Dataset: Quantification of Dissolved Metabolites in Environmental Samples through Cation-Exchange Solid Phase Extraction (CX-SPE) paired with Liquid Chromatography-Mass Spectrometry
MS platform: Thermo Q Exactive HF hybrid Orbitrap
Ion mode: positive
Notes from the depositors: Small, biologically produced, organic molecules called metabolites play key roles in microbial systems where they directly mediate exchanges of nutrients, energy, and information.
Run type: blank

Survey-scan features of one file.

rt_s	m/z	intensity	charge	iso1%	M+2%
130	184.097	4.2e4	-	-	-
130	151.076	3.9e4	-	-	-
130	252.181	2.1e4	-	-	-
131	137.071	3.3e4	-	-	-
131	178.986	1.9e4	-	-	-
132	181.026	9.1e4	-	-	-
132	463.230	2.4e4	-	-	-
132	190.098	1.9e4	-	-	-
133	239.079	4.1e4	-	-	-
133	136.100	4.1e4	-	-	-
133	162.103	3.2e4	-	-	-
133	183.113	2.6e4	-	-	-
133	261.121	2.6e4	-	-	-
133	137.082	2.6e4	-	-	-
133	372.961	2.5e4	-	-	-
134	132.102	8.5e4	-	-	-
134	155.107	8.1e4	-	-	-
134	184.133	7.1e4	-	-	-
134	165.102	5.5e4	-	-	-
134	140.034	4.7e4	-	-	-
134	227.175	4.7e4	-	-	-
134	260.150	3.9e4	-	-	-
134	140.107	3.8e4	-	-	-
134	280.176	3.2e4	-	-	-
134	328.161	3.2e4	-	-	-
134	226.108	2.6e4	-	-	-
134	244.264	2.5e4	-	-	-
134	180.113	2.4e4	-	-	-
134	165.139	2.1e4	-	-	-
134	317.171	2.1e4	-	-	-
134	202.180	2.0e4	-	-	-
135	123.081	7.9e4	-	-	-
135	245.150	7.1e4	-	-	-
135	190.050	6.9e4	-	-	-
135	127.076	6.7e4	-	-	-
135	359.243	6.5e4	-	-	-
135	129.102	6.4e4	-	-	-
135	311.197	5.8e4	-	-	-
135	172.097	5.3e4	-	-	-
135	247.166	4.6e4	-	-	-
135	210.113	4.5e4	-	-	-
135	372.239	4.5e4	-	-	-
135	156.102	4.3e4	-	-	-
135	81.071	4.2e4	-	-	-
135	158.118	4.0e4	-	-	-
135	200.128	3.9e4	-	-	-
135	299.161	3.6e4	-	-	-
135	209.129	3.5e4	-	-	-
135	128.071	3.4e4	-	-	-
135	195.113	3.4e4	-	-	-
135	316.197	3.3e4	-	-	-
135	141.102	3.2e4	-	-	-
135	106.066	3.1e4	-	-	-
135	227.139	3.0e4	-	-	-
135	84.045	3.0e4	-	-	-
135	140.071	3.0e4	-	-	-
135	225.123	2.9e4	-	-	-
135	182.081	2.8e4	-	-	-
135	169.097	2.8e4	-	-	-
135	202.108	2.7e4	-	-	-
135	107.086	2.6e4	-	-	-
135	312.202	2.6e4	-	-	-
135	224.128	2.4e4	-	-	-
135	85.040	2.4e4	-	-	-
135	163.087	2.3e4	-	-	-
135	244.118	2.3e4	-	-	-
135	140.118	2.0e4	-	-	-
135	211.108	2.0e4	-	-	-
135	289.176	2.0e4	-	-	-
135	139.075	1.9e4	-	-	-
136	380.174	9.4e4	-	-	-
136	207.123	8.6e4	-	-	-
136	142.086	6.5e4	-	-	-
136	181.097	4.6e4	-	-	-
136	142.098	4.5e4	-	-	-
136	154.086	4.5e4	-	-	-
136	87.045	3.9e4	-	-	-
136	198.113	3.2e4	-	-	-
136	216.124	2.6e4	-	-	-
136	550.232	2.2e4	-	-	-
137	394.190	7.3e4	-	-	-
137	186.113	6.2e4	-	-	-
137	82.066	3.3e4	-	-	-
137	158.081	3.0e4	-	-	-
137	214.127	3.0e4	-	-	-
137	252.138	2.7e4	-	-	-
137	181.109	2.0e4	-	-	-
137	318.301	1.6e4	-	-	-
138	230.248	6.2e4	-	-	-
138	506.206	4.7e4	-	-	-
138	315.301	4.0e4	-	-	-
138	438.179	3.9e4	-	-	-
138	315.158	3.3e4	-	-	-
138	102.013	3.1e4	-	-	-
138	245.113	3.1e4	-	-	-
138	524.216	2.8e4	-	-	-
138	297.960	2.4e4	-	-	-
138	274.994	2.1e4	-	-	-
138	153.066	2.1e4	-	-	-
139	297.181	7.1e4	-	-	-
139	256.984	3.9e4	-	-	-
139	302.138	3.9e4	-	-	-
139	153.077	3.2e4	-	-	-
139	410.184	3.0e4	-	-	-
139	154.098	2.7e4	-	-	-
139	383.134	2.4e4	-	-	-
139	445.667	2.3e4	-	-	-
139	164.093	2.2e4	-	-	-
139	113.060	2.0e4	-	-	-
140	198.124	5.7e4	-	-	-
140	197.017	5.5e4	-	-	-
140	123.041	4.1e4	-	-	-
140	461.139	4.0e4	-	-	-
140	280.121	3.0e4	-	-	-
140	195.088	2.5e4	-	-	-
140	164.067	2.5e4	-	-	-
140	120.056	2.4e4	-	-	-
140	312.041	2.2e4	-	-	-
140	613.245	2.1e4	-	-	-
140	251.223	2.1e4	-	-	-
140	385.197	2.0e4	-	-	-
141	254.064	3.8e4	-	-	-
141	91.095	2.8e4	-	-	-
141	453.190	2.0e4	-	-	-
142	656.254	6.2e4	-	-	-
142	447.160	5.2e4	-	-	-
142	382.201	3.8e4	-	-	-
142	144.102	2.7e4	-	-	-
142	139.098	2.7e4	-	-	-
142	249.124	2.5e4	-	-	-
142	212.258	2.4e4	-	-	-
142	246.134	2.4e4	-	-	-
142	78.956	2.3e4	-	-	-
142	273.147	2.1e4	-	-	-
142	161.050	2.0e4	-	-	-
142	101.108	1.7e4	-	-	-
142	251.985	1.7e4	-	-	-
143	505.222	9.2e4	-	-	-
143	198.001	7.7e4	-	-	-
143	119.040	4.1e4	-	-	-
143	474.145	3.0e4	-	-	-
143	252.049	2.8e4	-	-	-
143	251.055	2.3e4	-	-	-
143	215.103	2.3e4	-	-	-
143	281.150	2.2e4	-	-	-
143	144.081	2.1e4	-	-	-
143	170.027	2.1e4	-	-	-
143	108.045	2.0e4	-	-	-
143	504.124	1.8e4	-	-	-
143	96.058	1.8e4	-	-	-
144	578.275	4.1e4	-	-	-
144	179.990	3.1e4	-	-	-
144	86.097	2.7e4	-	-	-
144	100.087	2.2e4	-	-	-
144	366.211	2.2e4	-	-	-
144	369.102	2.1e4	-	-	-
144	422.203	2.1e4	-	-	-
144	120.024	2.0e4	-	-	-
144	155.082	2.0e4	-	-	-
144	167.118	1.6e4	-	-	-
144	73.066	1.4e4	-	-	-
145	155.087	2.1e4	-	-	-
145	522.249	1.7e4	-	-	-
145	100.040	1.7e4	-	-	-
145	536.165	1.7e4	-	-	-
145	467.147	3.5e4	-	-	-
145	615.261	3.1e4	-	-	-
145	94.046	2.6e4	-	-	-
145	657.255	2.5e4	-	-	-
145	137.071	2.5e4	-	-	-
145	550.709	2.5e4	-	-	-
145	340.123	2.3e4	-	-	-
145	663.454	2.1e4	-	-	-
145	318.170	2.0e4	-	-	-
145	218.211	2.0e4	-	-	-
145	127.062	1.9e4	-	-	-
146	126.078	4.3e4	-	-	-
146	391.190	3.1e4	-	-	-
146	202.217	2.1e4	-	-	-
146	102.055	2.0e4	-	-	-
146	368.601	1.7e4	-	-	-
146	289.176	1.6e4	-	-	-
146	318.155	1.6e4	-	-	-
147	267.155	1.9e4	-	-	-
147	319.055	1.5e4	-	-	-
148	354.051	2.9e4	-	-	-
148	439.211	2.7e4	-	-	-
148	385.197	1.8e4	-	-	-
148	150.091	1.7e4	-	-	-
149	121.040	3.3e4	-	-	-
149	421.049	2.0e4	-	-	-
149	256.176	1.9e4	-	-	-
149	255.207	1.6e4	-	-	-
149	212.165	1.5e4	-	-	-
150	215.088	1.5e4	-	-	-
151	226.128	9.5e4	-	-	-
151	231.084	2.9e4	-	-	-
151	109.102	2.0e4	-	-	-
151	152.107	1.6e4	-	-	-
152	243.113	3.7e4	-	-	-
